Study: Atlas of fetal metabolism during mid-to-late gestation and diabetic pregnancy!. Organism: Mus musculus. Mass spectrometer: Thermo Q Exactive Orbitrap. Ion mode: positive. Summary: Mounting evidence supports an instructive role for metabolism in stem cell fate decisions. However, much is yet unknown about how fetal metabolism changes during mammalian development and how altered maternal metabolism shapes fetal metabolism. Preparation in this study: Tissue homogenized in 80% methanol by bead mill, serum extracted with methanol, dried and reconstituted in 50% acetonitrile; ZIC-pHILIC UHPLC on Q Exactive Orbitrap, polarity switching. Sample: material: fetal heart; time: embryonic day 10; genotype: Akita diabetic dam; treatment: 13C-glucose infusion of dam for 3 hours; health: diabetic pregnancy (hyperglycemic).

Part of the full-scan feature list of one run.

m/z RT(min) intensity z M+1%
128.0819 19.89 5.8e3 - -
370.2330 19.89 5.1e3 - -
434.3336 19.89 4.9e3 - -
222.9168 19.95 2.7e4 - -
156.9454 19.95 2.6e4 - -
242.9100 19.95 2.0e4 - -
542.8563 19.95 1.3e4 - -
266.9067 19.95 1.2e4 - -
219.9292 19.95 1.0e4 - -
196.9379 19.95 9.7e3 - -
390.8285 19.95 9.5e3 - -
356.0149 19.95 8.7e3 - -
244.9249 19.95 7.1e3 - -
101.0713 19.95 6.2e3 - -
480.8561 19.95 4.8e3 - -
212.1262 20.01 4.9e4 - -
180.9039 20.01 3.4e4 - -
202.9178 20.01 2.8e4 - -
284.8668 20.01 2.0e4 - -
500.8691 20.01 1.9e4 - -
220.8963 20.01 1.4e4 - -
242.8780 20.01 1.3e4 - -
200.9353 20.01 9.6e3 - -
202.8857 20.01 8.3e3 - -
377.9964 20.01 7.5e3 - -
218.8956 20.07 3.4e4 - -
212.0109 20.07 2.7e4 - -
158.9219 20.07 2.6e4 - -
178.9029 20.07 1.7e4 - -
308.8836 20.07 1.6e4 - -
136.9462 20.07 1.3e4 - -
204.9156 20.07 6.3e3 - -
282.8702 20.07 6.2e3 - -
394.8532 20.07 6.0e3 - -
176.1281 20.07 5.5e3 - -
225.1227 20.07 4.9e3 - -
212.0589 20.13 4.9e4 - -
212.1794 20.13 2.3e4 - -
374.8546 20.13 1.1e4 - -
328.8817 20.13 8.1e3 - -
414.8477 20.13 5.8e3 - -
300.8941 20.13 5.3e3 - -
212.1758 20.25 4.3e4 - -
164.0916 20.25 8.3e3 - -
266.8965 20.25 8.0e3 - -
296.8847 20.25 5.0e3 - -
234.9175 20.30 5.8e4 - -
212.0139 20.30 4.2e4 - -
296.9176 20.30 3.6e4 - -
318.8997 20.30 2.1e4 - -
226.9040 20.30 1.7e4 - -
212.0658 20.30 1.7e4 - -
358.9179 20.30 1.2e4 - -
526.8824 20.30 7.4e3 - -
398.8726 20.30 6.6e3 - -
286.9280 20.30 5.3e3 - -
128.9536 20.37 2.5e5 - -
168.9459 20.37 1.7e5 - -
226.9361 20.37 3.8e4 - -
184.9612 20.37 1.9e4 - -
204.9226 20.37 1.1e4 - -
424.0227 20.37 7.1e3 - -
356.8972 20.37 6.1e3 - -
270.8934 20.37 5.2e3 - -
186.9118 20.43 2.3e4 - -
402.0151 20.43 7.4e3 - -
380.8997 20.48 1.5e4 - -
235.1171 20.48 7.0e3 - -
310.9119 20.48 6.5e3 - -
89.0714 20.48 5.7e3 - -
202.9215 20.54 7.4e4 - -
140.9714 20.54 7.3e4 - -
164.9299 20.54 6.7e4 - -
212.0619 20.54 5.4e4 - -
180.9639 20.54 2.7e4 - -
250.9328 20.54 2.3e4 - -
292.9076 20.54 2.2e4 - -
312.9065 20.54 9.6e3 - -
358.8790 20.54 9.4e3 - -
212.9354 20.54 6.5e3 - -
402.8820 20.54 5.6e3 - -
228.9337 20.54 5.3e3 - -
248.9117 20.54 5.2e3 - -
142.9480 20.60 7.8e4 - -
186.9439 20.60 6.6e4 1 13
206.9433 20.60 4.1e4 - -
484.8947 20.60 3.5e4 - -
268.8929 20.60 3.4e4 - -
274.9102 20.60 2.3e4 - -
274.9357 20.60 1.8e4 - -
340.8819 20.60 7.9e3 - -
133.0971 20.60 6.1e3 - -
122.9699 20.60 6.0e3 - -
83.0609 20.60 4.9e3 - -
294.9225 20.60 4.8e3 - -
406.8868 20.66 7.9e3 - -
99.0557 20.66 5.8e3 - -
242.9196 20.66 5.0e3 - -
244.9022 20.72 8.6e3 - -
300.9101 20.72 6.5e3 - -
176.1279 20.78 5.6e3 - -
151.0865 20.78 5.4e3 - -
201.1234 20.78 5.0e3 - -
280.9110 20.84 1.3e4 - -
380.1906 20.84 8.9e3 - -
334.0479 20.84 7.5e3 - -
266.9220 20.84 6.1e3 - -
112.0760 20.84 5.7e3 - -
306.9145 20.84 5.3e3 - -
238.8983 20.90 9.8e3 - -
284.9199 20.90 8.1e3 - -
102.0133 20.90 5.6e3 - -
212.0139 20.96 3.6e4 - -
212.1791 20.96 3.5e4 - -
212.0564 20.96 2.0e4 - -
328.9098 20.96 9.4e3 - -
299.2576 20.96 5.7e3 - -
143.0395 21.02 9.4e4 - -
118.0501 21.02 4.9e3 - -
212.1159 21.08 2.0e4 - -
212.0711 21.08 1.6e4 - -
212.1203 21.08 1.1e4 - -
128.0819 21.08 5.5e3 - -
218.9484 21.13 2.9e4 - -
228.9507 21.13 2.7e4 - -
278.9275 21.13 7.9e3 - -
198.9054 21.13 5.2e3 - -
161.9987 21.19 6.4e3 - -
260.8798 21.19 6.4e3 - -
262.9066 21.19 5.4e3 - -
212.1363 21.26 1.9e4 - -
262.9382 21.26 1.2e4 - -
222.9207 21.26 1.0e4 - -
212.1778 21.31 3.9e4 - -
212.0734 21.31 1.8e4 - -
201.9728 21.31 8.9e3 - -
126.0775 21.31 6.0e3 - -
239.9319 21.37 1.3e4 - -
142.0055 21.43 3.7e4 - -
219.9826 21.43 3.2e4 - -
168.0436 21.43 8.6e3 - -
240.9430 21.43 8.2e3 - -
321.9117 21.43 7.0e3 - -
124.0414 21.43 6.7e3 - -
279.1010 21.43 5.4e3 - -
143.0484 21.43 5.0e3 - -
230.1745 21.43 4.9e3 - -
212.1265 21.49 5.3e4 - -
200.9506 21.55 1.0e4 - -
220.9370 21.55 9.4e3 - -
240.9186 21.55 6.1e3 - -
100.0397 21.55 5.0e3 - -
145.0187 21.60 1.5e4 - -
212.1223 21.60 1.0e4 - -
274.9435 21.60 6.3e3 - -
221.9712 21.60 6.0e3 - -
206.1024 21.60 5.6e3 - -
258.9283 21.60 5.3e3 - -
240.1705 21.60 5.0e3 - -
294.0555 21.66 1.3e4 - -
95.0400 21.66 1.0e4 - -
362.8972 21.66 1.0e4 - -
298.9213 21.66 5.6e3 - -
343.8942 21.72 4.9e3 - -
120.9724 21.78 4.0e4 1 14
264.9334 21.78 1.2e4 - -
306.9281 21.78 8.1e3 - -
165.0703 21.78 4.9e3 - -
212.0782 21.84 1.8e4 - -
212.0697 21.84 1.1e4 - -
162.0452 21.84 9.0e3 - -
148.0966 21.84 7.8e3 - -
162.0705 21.84 7.7e3 - -
187.0962 21.84 6.7e3 - -
140.0211 21.84 6.7e3 - -
221.0170 21.84 6.5e3 - -
536.1640 21.84 6.2e3 - -
118.1006 21.84 5.0e3 - -
198.0009 21.89 1.8e4 - -
180.0027 21.89 7.4e3 - -
199.9900 21.89 6.9e3 - -
188.0917 21.89 6.3e3 - -
224.9411 21.89 6.2e3 - -
214.9390 21.95 1.0e4 - -
111.0807 21.95 8.2e3 - -
304.9865 21.95 5.6e3 - -
217.9497 22.01 1.7e4 - -
199.9800 22.01 5.1e3 - -
215.9733 22.07 2.7e4 - -
165.0674 22.07 1.0e4 - -
203.9935 22.07 6.6e3 - -
124.0393 22.07 6.0e3 - -
122.0064 22.13 3.6e4 - -
212.1393 22.13 1.9e4 - -
180.0865 22.13 6.4e3 - -
253.9664 22.13 5.6e3 - -
300.9227 22.13 5.2e3 - -
212.0602 22.19 7.0e4 - -
121.0190 22.19 1.7e4 - -
173.0168 22.19 1.5e4 - -
163.0293 22.19 1.4e4 - -
263.9602 22.19 7.1e3 - -
171.0881 22.19 5.9e3 - -
282.9247 22.19 5.2e3 - -
259.9625 22.19 4.9e3 - -
195.9827 22.25 3.2e4 - -
178.9686 22.25 1.8e4 - -
198.9617 22.25 1.5e4 - -
174.0008 22.25 1.3e4 - -
175.9898 22.25 9.6e3 - -
139.0293 22.25 9.4e3 - -
219.9710 22.25 7.5e3 - -
159.0076 22.25 6.9e3 - -
179.0104 22.25 6.4e3 - -
220.1773 22.25 6.4e3 - -
213.1326 22.25 5.0e3 - -
129.0659 22.25 4.9e3 - -
119.0397 22.31 1.0e5 - -
212.1032 22.31 4.3e4 - -
203.0063 22.31 1.3e4 - -
247.9825 22.31 1.2e4 - -
156.0026 22.31 9.7e3 - -
118.0057 22.31 9.6e3 - -
174.0133 22.31 7.9e3 - -
281.9451 22.31 7.4e3 - -
167.0467 22.31 7.0e3 - -
222.9461 22.31 6.9e3 - -
206.1388 22.31 6.0e3 - -
97.9917 22.36 3.6e4 - -
199.9958 22.36 2.5e4 - -
140.9970 22.36 1.6e4 - -
120.0237 22.36 1.3e4 - -
223.9540 22.36 1.3e4 - -
271.0900 22.36 9.5e3 - -
125.0380 22.36 8.5e3 - -
223.0503 22.36 6.8e3 - -
182.0236 22.42 5.7e4 - -
197.0167 22.42 4.3e4 - -
275.0905 22.42 1.9e4 - -
96.9577 22.42 1.9e4 - -
218.9840 22.42 1.5e4 - -
157.0284 22.42 1.3e4 - -
196.9667 22.42 1.1e4 - -
250.9939 22.42 9.7e3 - -
245.0197 22.42 7.9e3 - -
220.9191 22.42 7.8e3 - -
224.1282 22.42 6.8e3 - -
434.3334 22.42 5.9e3 - -
282.9726 22.48 1.3e4 - -
260.9973 22.48 1.1e4 - -
212.0669 22.48 9.3e3 - -
116.0021 22.48 5.4e3 - -
178.0991 22.48 4.9e3 - -
139.0178 22.54 1.3e5 - -
166.0461 22.54 5.8e4 - -
141.0508 22.54 3.2e4 - -
195.9770 22.54 2.5e4 - -
197.0087 22.54 1.1e4 - -
125.0962 22.54 6.4e3 - -
174.9469 22.54 6.3e3 - -
101.0601 22.54 6.2e3 - -
148.0603 22.54 5.7e3 - -
205.1182 22.54 5.1e3 - -
145.0858 22.54 5.0e3 - -
123.0404 22.60 6.2e4 - -
212.1756 22.60 4.9e4 - -
203.9556 22.60 3.8e4 - -
291.0681 22.60 2.2e4 - -
200.9319 22.60 1.3e4 - -
260.9115 22.60 1.0e4 - -
304.9362 22.60 8.5e3 - -
88.0583 22.60 7.7e3 - -
242.9991 22.60 6.4e3 - -
118.0500 22.60 5.5e3 - -
164.0667 22.65 9.4e4 - -
137.9838 22.65 5.0e4 - -
162.9289 22.65 4.7e4 - -
180.0443 22.65 3.1e4 - -
136.9498 22.65 2.7e4 - -
274.9099 22.65 2.1e4 - -
166.0643 22.65 1.6e4 - -
163.0327 22.65 1.5e4 - -
239.9637 22.65 1.1e4 - -
261.9454 22.65 9.1e3 - -
222.9145 22.65 8.8e3 - -
160.9299 22.65 6.7e3 - -
212.0124 22.71 5.9e4 - -
212.1787 22.71 3.5e4 - -
290.0340 22.71 3.0e4 - -
274.0565 22.71 2.7e4 - -
135.0667 22.71 2.5e4 - -
212.0506 22.71 2.4e4 - -
356.0053 22.71 1.9e4 - -
173.1284 22.71 1.3e4 - -
340.0282 22.71 1.0e4 - -
395.9973 22.71 9.4e3 - -
314.0487 22.71 7.2e3 - -
212.0865 22.76 8.7e4 - -
212.0843 22.76 8.5e4 - -
212.0589 22.76 8.3e4 - -
212.1264 22.76 7.2e4 - -
212.0736 22.76 2.8e4 - -
213.0944 22.81 5.1e4 - -
217.1794 22.81 2.8e4 - -
394.3520 22.81 2.8e4 - -
273.9594 22.81 2.4e4 - -
350.3258 22.81 2.1e4 - -
482.4043 22.81 2.0e4 - -
296.9256 22.81 2.0e4 - -
297.9597 22.81 1.9e4 - -
452.3938 22.81 1.5e4 - -
299.2576 22.81 1.5e4 - -
526.4304 22.81 1.4e4 - -
126.0526 22.81 1.4e4 - -
223.0633 22.81 1.4e4 - -
257.2218 22.81 1.3e4 - -
364.3412 22.81 1.2e4 - -
283.2626 22.81 1.1e4 - -
284.1962 22.81 1.1e4 - -
424.3624 22.81 1.1e4 - -
389.1111 22.81 1.0e4 - -
241.2160 22.81 1.0e4 - -
127.0754 22.81 9.3e3 - -
279.1586 22.87 3.0e5 1 16
149.0232 22.87 1.8e5 - -
290.2684 22.87 1.4e5 1 18
278.2110 22.87 1.2e5 1 17
432.2373 22.87 1.2e5 1 28
212.0623 22.87 8.2e4 - -
212.1296 22.87 8.2e4 - -
258.2423 22.87 7.1e4 - -
415.2106 22.87 7.1e4 1 24
329.0044 22.87 6.0e4 - -
327.0075 22.87 5.8e4 - -
295.2375 22.87 5.5e4 - -
304.2477 22.87 5.2e4 - -
332.2788 22.87 4.9e4 - -
318.2997 22.87 4.8e4 - -
406.2217 22.87 4.7e4 1 24
288.2528 22.87 4.5e4 - -
315.2524 22.87 4.4e4 - -
223.0962 22.87 4.2e4 - -
315.1579 22.87 3.9e4 - -
258.2059 22.87 3.5e4 - -
330.2168 22.87 3.1e4 - -
370.2329 22.87 3.0e4 - -
212.1365 22.87 2.9e4 - -
212.1084 22.87 2.9e4 - -
438.3781 22.87 2.7e4 - -
297.1592 22.87 2.6e4 - -
353.2063 22.87 2.5e4 - -
354.0351 22.87 2.4e4 - -
249.1850 22.87 2.3e4 - -
242.2109 22.87 2.3e4 - -
226.1796 22.87 2.2e4 - -
306.2995 22.87 2.1e4 - -
293.2218 22.87 2.1e4 - -
328.2014 22.87 2.0e4 - -
316.2840 22.87 2.0e4 - -
261.1591 22.87 2.0e4 - -
313.1895 22.87 2.0e4 - -
166.0862 22.87 1.9e4 - -
246.1958 22.87 1.8e4 - -
262.2376 22.87 1.8e4 - -
408.3677 22.87 1.7e4 - -
161.0960 22.87 1.7e4 - -
340.9150 22.87 1.7e4 - -
331.0016 22.87 1.7e4 - -
336.1799 22.87 1.6e4 - -
255.2316 22.87 1.6e4 - -
106.0866 22.87 1.6e4 - -
163.0752 22.87 1.6e4 - -
240.1957 22.87 1.6e4 - -
227.2000 22.87 1.6e4 - -
240.1704 22.87 1.5e4 - -
346.3308 22.87 1.5e4 - -
223.1687 22.87 1.5e4 - -
212.1186 22.87 1.4e4 - -
286.2009 22.87 1.4e4 - -
213.1849 22.87 1.4e4 - -
234.1851 22.87 1.4e4 - -
287.2214 22.87 1.3e4 - -
243.1372 22.87 1.3e4 - -
388.2109 22.87 1.3e4 - -
274.9934 22.87 1.2e4 - -
179.1064 22.87 1.0e4 - -
344.0338 22.87 1.0e4 - -
283.1646 22.87 9.7e3 - -
135.1168 22.87 8.8e3 - -
400.2435 22.93 2.3e5 1 21
238.1798 22.93 1.3e5 1 16
383.2169 22.93 1.1e5 1 20
117.0701 22.93 1.1e5 1 11
680.4791 22.93 1.0e5 1 44
256.2266 22.93 8.9e4 - -
158.1538 22.93 7.5e4 - -
272.2579 22.93 6.6e4 - -
200.1644 22.93 6.5e4 - -
250.1799 22.93 6.3e4 - -
205.0858 22.93 6.2e4 - -
